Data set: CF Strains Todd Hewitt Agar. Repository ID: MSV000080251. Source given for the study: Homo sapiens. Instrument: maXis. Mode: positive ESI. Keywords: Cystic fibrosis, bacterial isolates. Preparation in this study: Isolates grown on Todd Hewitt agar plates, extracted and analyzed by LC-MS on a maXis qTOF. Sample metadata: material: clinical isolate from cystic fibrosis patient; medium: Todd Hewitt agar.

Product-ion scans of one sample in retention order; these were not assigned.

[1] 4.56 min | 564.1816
peak	ProductMz	rel. int.
1	229.115	100
2	564.179	93
3	344.123	49
4	507.651	41
5	230.115	41
6	245.082	33
7	171.119	32
8	508.651	31
9	273.077	27
10	256.069	27
11	199.081	25
12	116.054	25
13	326.109	24
14	508.158	24
15	201.090	23
16	275.091	23
17	215.100	22
18	376.157	22
19	211.111	21
20	408.129	20
21	86.084	19
22	110.054	19

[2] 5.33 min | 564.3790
peak	ProductMz	rel. int.
1	564.377	100
2	486.372	46
3	272.006	42
4	131.016	39
5	281.090	39
6	225.053	37
7	467.152	37
8	188.963	36
9	370.902	36
10	321.206	35
11	473.114	33
12	374.198	32
13	400.187	31
14	211.133	31
15	240.094	31
16	330.291	31
17	84.973	30
18	196.146	30
19	503.049	30
20	123.114	29
21	444.255	28
22	260.097	28

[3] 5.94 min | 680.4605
peak	ProductMz	rel. int.
1	680.461	100
2	119.090	35
3	593.775	35
4	169.135	34
5	514.092	31
6	402.206	31
7	186.124	30
8	213.155	30
9	446.307	30
10	454.199	30
11	437.199	29
12	535.154	29
13	295.174	28
14	476.962	28
15	489.165	27
16	586.840	27
17	273.819	26
18	130.999	25
19	664.466	25
20	184.012	24
21	380.062	24
22	419.073	24

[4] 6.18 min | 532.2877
peak	ProductMz	rel. int.
1	437.190	100
2	438.195	55
3	119.084	22
4	439.199	14
5	135.080	9
6	107.090	5
7	455.111	5
8	133.900	5
9	100.870	5
10	233.080	5
11	266.092	5
12	455.043	4
13	100.079	4
14	120.101	4
15	310.947	4
16	155.084	4
17	181.103	4
18	413.261	4
19	118.083	4
20	405.166	4
21	419.056	4
22	450.251	4

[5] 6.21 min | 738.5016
peak	ProductMz	rel. int.
1	738.508	100
2	437.192	71
3	552.529	23
4	69.073	22
5	359.208	22
6	274.853	21
7	339.059	21
8	371.259	21
9	584.358	21
10	438.203	21
11	271.129	21
12	396.336	21
13	257.109	20
14	162.047	20
15	330.183	20
16	239.008	19
17	446.837	19
18	572.087	19
19	479.172	18
20	559.076	18
21	293.115	18
22	464.489	17

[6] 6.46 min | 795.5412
peak	ProductMz	rel. int.
1	795.547	100
2	275.975	13
3	525.614	13
4	679.836	13
5	115.037	13
6	131.003	12
7	493.956	12
8	335.897	12
9	481.022	12
10	191.129	11
11	643.856	10
12	398.806	10
13	277.824	10
14	629.136	10
15	555.253	9
16	563.514	9
17	574.801	9
18	675.029	9
19	148.937	9
20	258.098	9
21	321.207	9
22	521.861	9

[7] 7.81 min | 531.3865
peak	ProductMz	rel. int.
1	531.391	100
2	121.028	16
3	336.013	16
4	313.994	16
5	189.040	14
6	249.155	13
7	399.282	13
8	109.101	13
9	151.011	13
10	237.759	13
11	414.370	12
12	523.997	12
13	177.107	12
14	197.083	11
15	175.034	11
16	282.834	11
17	308.038	11
18	343.032	10
19	478.283	10
20	511.522	10
21	293.058	10
22	306.174	10

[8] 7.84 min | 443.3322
peak	ProductMz	rel. int.
1	443.333	100
2	283.258	14
3	171.119	11
4	353.182	11
5	220.968	10
6	95.083	9
7	284.264	9
8	162.052	9
9	263.110	8
10	129.891	8
11	184.976	8
12	441.269	8
13	209.122	7
14	385.164	7
15	341.196	6
16	217.038	6
17	315.952	6
18	210.790	6
19	284.185	6
20	300.306	6
21	225.041	5
22	412.816	5

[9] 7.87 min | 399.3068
peak	ProductMz	rel. int.
1	399.304	100
2	67.884	17
3	168.064	15
4	107.049	14
5	140.063	14
6	168.113	14
7	397.326	13
8	274.853	12
9	82.943	11
10	187.058	11
11	217.047	11
12	132.970	10
13	140.105	10
14	145.047	9
15	213.050	9
16	228.099	9
17	243.141	9
18	115.072	9
19	289.248	7
20	208.970	7
21	342.994	7
22	347.152	6

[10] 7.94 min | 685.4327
peak	ProductMz	rel. int.
1	685.434	100
2	215.106	10
3	193.060	8
4	157.125	8
5	135.002	8
6	547.289	8
7	469.028	8
8	342.174	7
9	271.194	7
10	588.352	7
11	551.291	7
12	543.334	7
13	363.250	6
14	523.482	6
15	476.263	6
16	546.471	6
17	344.137	6
18	661.830	6
19	683.310	6
20	373.233	6
21	521.337	6
22	597.909	6

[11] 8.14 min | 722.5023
peak	ProductMz	rel. int.
1	685.429	100
2	607.390	37
3	686.427	28
4	495.266	18
5	516.393	16
6	551.331	16
7	102.091	15
8	195.004	15
9	221.140	15
10	413.264	15
11	225.104	14
12	151.153	13
13	608.931	13
14	559.142	13
15	623.076	13
16	664.456	13
17	715.038	13
18	184.069	13
19	224.931	13
20	491.291	12
21	608.390	12
22	626.903	12

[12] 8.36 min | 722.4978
peak	ProductMz	rel. int.
1	685.434	100
2	607.459	19
3	686.427	14
4	340.385	11
5	319.047	11
6	495.263	10
7	486.280	10
8	551.501	9
9	664.466	9
10	156.951	9
11	579.539	9
12	607.389	9
13	89.075	8
14	580.518	8
15	185.173	8
16	419.080	8
17	552.335	8
18	520.271	8
19	603.322	8
20	469.256	8
21	194.072	8
22	338.225	8

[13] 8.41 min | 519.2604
peak	ProductMz	rel. int.
1	519.262	100
2	353.260	12
3	141.973	11
4	237.107	11
5	517.359	10
6	251.145	10
7	308.116	10
8	162.955	10
9	203.016	10
10	329.248	9
11	117.083	9
12	107.969	9
13	184.074	9
14	363.190	9
15	116.040	9
16	307.109	9
17	189.098	8
18	265.149	8
19	295.066	8
20	315.154	8
21	108.006	8
22	257.039	8

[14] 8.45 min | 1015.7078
peak	ProductMz	rel. int.
1	685.435	100
2	686.436	39
3	353.266	13
4	687.450	11
5	350.271	8
6	685.514	6
7	282.121	6
8	572.338	6
9	355.286	5
10	441.399	5
11	206.920	5
12	335.259	5
13	350.245	5
14	560.031	5
15	701.252	5
16	688.443	5
17	465.359	4
18	541.121	4
19	262.939	4
20	554.423	4
21	182.776	4
22	662.218	4

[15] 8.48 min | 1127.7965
peak	ProductMz	rel. int.
1	465.354	100
2	466.353	61
3	468.438	11
4	685.435	9
5	467.354	8
6	686.442	6
7	469.442	5
8	187.216	5
9	687.440	5
10	316.327	5
11	226.955	5
12	581.262	5
13	506.118	5
14	675.013	5
15	470.450	4
16	498.295	4
17	409.158	4
18	429.354	4
19	464.301	4
20	468.168	4
21	425.413	3
22	436.314	3

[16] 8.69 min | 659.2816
peak	ProductMz	rel. int.
1	659.289	100
2	551.325	95
3	495.268	86
4	607.392	50
5	439.203	21
6	431.299	18
7	495.223	18
8	551.235	16
9	656.486	16
10	435.322	14
11	389.244	14
12	409.676	14
13	219.163	13
14	342.203	13
15	231.163	12
16	242.837	12
17	354.345	12
18	525.166	12
19	551.412	12
20	162.997	12
21	308.107	12
22	614.526	12

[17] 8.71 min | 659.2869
peak	ProductMz	rel. int.
1	495.266	100
2	659.284	83
3	551.328	78
4	607.392	32
5	439.202	27
6	383.139	18
7	634.201	17
8	501.406	15
9	640.333	13
10	195.004	13
11	273.126	12
12	371.170	12
13	520.258	12
14	506.305	11
15	253.212	11
16	377.308	11
17	433.151	11
18	551.410	11
19	109.099	11
20	243.293	11
21	476.891	11
22	493.156	11

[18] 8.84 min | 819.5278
peak	ProductMz	rel. int.
1	685.431	100
2	157.085	56
3	686.425	49
4	192.036	18
5	388.749	17
6	276.173	16
7	184.884	15
8	651.204	15
9	89.058	15
10	485.254	14
11	120.986	13
12	312.298	13
13	200.114	13
14	733.074	12
15	227.181	12
16	398.844	12
17	730.654	12
18	216.921	12
19	112.959	11
20	352.883	11
21	356.009	11
22	668.916	11

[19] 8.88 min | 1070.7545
peak	ProductMz	rel. int.
1	685.436	100
2	686.436	75
3	408.308	52
4	236.162	45
5	250.178	33
6	406.325	29
7	222.174	23
8	206.149	21
9	221.174	21
10	409.307	19
11	251.181	19
12	405.343	19
13	220.165	17
14	405.290	16
15	413.253	16
16	362.303	15
17	406.300	15
18	191.136	14
19	266.172	14
20	406.309	13
21	686.277	13
22	409.415	13

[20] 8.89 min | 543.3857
peak	ProductMz	rel. int.
1	543.386	100
2	256.296	10
3	90.975	9
4	140.105	8
5	399.210	7
6	184.887	7
7	256.264	7
8	284.289	7
9	377.435	7
10	505.313	7
11	257.242	7
12	391.156	7
13	286.183	7
14	339.019	7
15	540.538	7
16	431.225	6
17	515.418	6
18	499.396	6
19	503.308	6
20	218.969	5
21	541.357	5
22	496.278	5

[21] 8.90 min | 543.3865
peak	ProductMz	rel. int.
1	543.384	100
2	440.268	11
3	102.091	11
4	250.125	11
5	99.093	11
6	373.080	10
7	499.116	10
8	202.897	10
9	287.145	10
10	88.989	9
11	526.457	9
12	344.174	9
13	155.074	9
14	244.038	8
15	357.105	8
16	284.290	8
17	135.023	8
18	441.270	8
19	184.890	8
20	336.881	7
21	540.595	7
22	264.146	7

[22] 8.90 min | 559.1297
peak	ProductMz	rel. int.
1	559.130	100
2	111.114	21
3	557.508	18
4	232.125	16
5	329.205	14
6	137.107	13
7	301.213	13
8	224.064	13
9	284.263	12
10	356.073	12
11	357.068	12
12	414.337	12
13	227.062	11
14	235.143	11
15	557.365	11
16	434.887	11
17	501.375	11
18	177.110	10
19	342.774	10
20	532.353	10
21	557.557	10
22	363.186	10

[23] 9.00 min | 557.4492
peak	ProductMz	rel. int.
1	301.209	100
2	302.213	53
3	137.832	14
4	160.067	13
5	223.060	13
6	277.198	12
7	355.053	12
8	254.168	12
9	347.138	11
10	283.151	10
11	425.371	10
12	555.372	10
13	329.186	9
14	453.162	9
15	313.279	9
16	325.177	9
17	242.850	9
18	299.273	9
19	247.128	9
20	385.191	9
21	140.072	9
22	319.225	9

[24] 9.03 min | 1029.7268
peak	ProductMz	rel. int.
1	367.279	100
2	685.436	73
3	368.283	44
4	686.436	27
5	365.136	18
6	366.112	13
7	365.238	13
8	368.423	13
9	329.063	12
10	365.090	11
11	366.805	11
12	1025.673	10
13	369.196	10
14	687.443	9
15	968.657	9
16	686.517	9
17	995.388	9
18	364.281	9
19	685.376	8
20	368.337	8
21	371.281	8
22	671.298	8

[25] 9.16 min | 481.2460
peak	ProductMz	rel. int.
1	481.245	100
2	425.186	11
3	275.079	10
4	89.062	8
5	123.119	8
6	309.280	8
7	209.078	7
8	356.785	7
9	427.183	7
10	464.407	7
11	225.047	7
12	179.840	7
13	255.228	7
14	425.822	6
15	111.112	6
16	184.887	6
17	327.223	6
18	360.977	6
19	426.185	6
20	443.280	5
21	177.067	5
22	362.966	5

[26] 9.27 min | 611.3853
peak	ProductMz	rel. int.
1	611.384	100
2	609.404	28
3	491.375	19
4	609.334	18
5	221.134	17
6	150.053	17
7	473.275	16
8	244.159	15
9	87.049	15
10	481.292	15
11	125.128	14
12	457.277	14
13	133.092	14
14	285.246	14
15	347.034	14
16	475.301	14
17	381.288	13
18	258.162	13
19	387.247	13
20	316.203	13
21	410.752	12
22	427.428	12

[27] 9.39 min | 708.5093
peak	ProductMz	rel. int.
1	551.328	100
2	607.388	59
3	663.455	51
4	664.459	45
5	495.264	29
6	608.393	26
7	552.330	22
8	705.444	15
9	665.449	14
10	496.260	13
11	329.151	12
12	553.346	11
13	708.515	11
14	497.286	10
15	664.846	10
16	371.173	10
17	495.920	10
18	608.495	10
19	641.507	10
20	342.895	10
21	421.069	10
22	90.869	9

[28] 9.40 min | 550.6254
peak	ProductMz	rel. int.
1	550.622	100
2	87.048	14
3	155.086	14
4	188.109	13
5	512.367	13
6	286.308	12
7	333.181	12
8	183.174	12
9	303.200	12
10	235.277	11
11	352.798	11
12	340.767	11
13	509.397	11
14	548.444	11
15	282.285	10
16	184.881	10
17	202.082	10
18	210.040	10
19	413.290	10
20	417.308	10
21	426.184	10
22	127.043	10

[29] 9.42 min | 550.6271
peak	ProductMz	rel. int.
1	550.626	100
2	347.894	25
3	142.103	21
4	160.037	20
5	277.974	18
6	329.822	18
7	242.850	18
8	442.139	18
9	247.889	17
10	373.157	17
11	530.323	17
12	255.235	17
13	264.260	17
14	147.099	16
15	509.401	16
16	312.211	16
17	196.866	15
18	275.101	15
19	515.658	15
20	245.089	15
21	371.788	15
22	423.308	15

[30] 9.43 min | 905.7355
peak	ProductMz	rel. int.
1	242.283	100
2	243.289	44
3	663.456	35
4	607.397	29
5	664.456	23
6	575.492	16
7	120.860	16
8	496.279	16
9	277.142	15
10	317.190	15
11	238.837	15
12	111.119	14
13	241.178	14
14	427.893	14
15	552.325	14
16	591.337	13
17	685.438	13
18	162.074	13
19	92.904	13
20	242.095	13
21	114.055	13
22	147.010	13
